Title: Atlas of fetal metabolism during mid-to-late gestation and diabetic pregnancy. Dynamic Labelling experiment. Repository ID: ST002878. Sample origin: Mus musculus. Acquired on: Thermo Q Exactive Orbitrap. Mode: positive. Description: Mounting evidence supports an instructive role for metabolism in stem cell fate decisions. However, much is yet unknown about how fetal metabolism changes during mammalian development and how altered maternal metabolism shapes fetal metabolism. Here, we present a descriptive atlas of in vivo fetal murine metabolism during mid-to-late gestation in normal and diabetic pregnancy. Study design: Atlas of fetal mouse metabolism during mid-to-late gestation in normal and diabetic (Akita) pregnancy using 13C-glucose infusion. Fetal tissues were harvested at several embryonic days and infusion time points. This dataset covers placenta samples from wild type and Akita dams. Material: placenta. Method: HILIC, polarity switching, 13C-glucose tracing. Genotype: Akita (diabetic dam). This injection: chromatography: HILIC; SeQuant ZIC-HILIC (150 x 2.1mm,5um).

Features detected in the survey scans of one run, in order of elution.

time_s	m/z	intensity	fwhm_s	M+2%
343	147.0218	7.5e4	13	-
343	98.9189	4.5e4	16	-
343	134.0808	3.9e4	16	-
343	116.0651	3.9e4	19	-
343	230.1321	3.7e4	16	-
343	188.8249	3.1e4	13	-
343	206.1017	2.9e4	16	-
343	161.0915	2.8e4	19	-
343	212.9553	2.7e4	16	-
343	246.7829	2.4e4	16	-
343	169.0350	2.3e4	10	-
343	306.0794	2.3e4	16	-
343	244.7857	2.3e4	13	-
343	213.0150	2.1e4	13	-
343	264.7542	2.0e4	16	-
343	170.8537	1.9e4	13	-
343	116.0786	1.6e4	19	-
343	334.6916	1.6e4	13	-
343	277.0938	1.5e4	43	-
343	112.8998	1.5e4	13	-
343	318.7171	1.4e4	13	-
343	170.1169	1.4e4	53	-
343	322.7124	1.4e4	13	-
343	468.5799	1.4e4	13	-
343	245.1056	1.4e4	16	-
343	470.5772	1.3e4	13	-
343	116.0832	1.3e4	16	-
343	153.0532	1.2e4	13	-
343	114.1188	9.9e3	52	-
343	98.0602	9.0e3	23	-
343	156.1014	8.2e3	29	-
343	81.0173	7.9e3	49	-
343	394.6476	7.8e3	13	-
343	472.5737	7.6e3	13	-
343	340.6835	5.7e3	13	-
343	127.0864	5.2e3	43	-
346	186.8276	4.9e4	13	-
346	262.7569	4.8e4	16	-
346	260.7597	3.9e4	16	-
346	154.0259	3.0e4	13	-
